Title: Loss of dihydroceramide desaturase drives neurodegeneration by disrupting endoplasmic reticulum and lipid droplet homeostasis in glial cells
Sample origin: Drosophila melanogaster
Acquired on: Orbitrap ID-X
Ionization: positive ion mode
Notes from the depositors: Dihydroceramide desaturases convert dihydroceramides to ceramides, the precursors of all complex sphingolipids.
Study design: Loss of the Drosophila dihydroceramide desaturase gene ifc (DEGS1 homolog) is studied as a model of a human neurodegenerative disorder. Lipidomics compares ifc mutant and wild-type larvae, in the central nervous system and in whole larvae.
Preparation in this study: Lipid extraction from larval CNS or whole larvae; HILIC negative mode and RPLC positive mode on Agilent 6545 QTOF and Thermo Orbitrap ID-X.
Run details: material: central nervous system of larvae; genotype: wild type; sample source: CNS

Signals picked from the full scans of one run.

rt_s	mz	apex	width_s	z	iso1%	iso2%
993	882.606	2.4e5	6	-	-	-
993	865.580	7.7e4	5	1	53	-
993	887.562	7.6e4	5	1	51	-
993	768.553	6.4e4	10	-	-	-
993	605.550	6.1e4	6	-	-	-
993	910.637	5.2e4	4	-	-	-
994	883.610	1.3e5	5	-	-	-
995	952.522	5.2e4	3	-	-	-
995	1153.330	4.3e4	1	-	-	-
995	1250.837	7.3e4	5	-	-	-
995	924.646	4.5e4	3	-	-	-
996	1192.800	7.5e4	5	-	-	-
996	822.046	5.7e4	6	2	155	-
996	1247.831	5.4e4	3	-	-	-
996	761.620	2.5e5	6	-	-	-
996	844.537	2.3e5	7	-	-	-
996	881.540	1.4e5	5	1	33	-
996	869.550	1.1e5	7	1	58	-
996	627.438	1.0e5	6	-	-	-
996	813.552	8.7e4	5	2	73	-
996	960.536	7.9e4	8	-	-	-
996	1205.845	6.8e4	6	-	-	-
996	1220.832	6.8e4	4	1	77	-
996	1159.345	6.7e4	2	-	-	-
996	929.513	6.7e4	5	1	43	-
996	1003.496	6.2e4	4	-	-	-
996	833.674	6.1e4	3	-	-	-
996	863.712	6.0e4	5	-	-	-
996	764.542	5.9e4	3	-	-	-
996	399.770	5.9e4	4	-	-	-
996	791.056	5.7e4	5	-	-	-
996	889.522	5.3e4	7	-	-	-
996	884.520	4.9e4	5	1	42	-
996	893.541	4.9e4	3	-	-	-
996	937.551	4.7e4	7	-	-	-
996	788.479	4.3e4	27	-	-	-
997	771.575	2.7e5	6	2	89	-
997	1162.354	2.3e5	4	2	108	-
997	851.557	2.3e5	7	-	-	-
997	1151.864	1.9e5	5	2	89	-
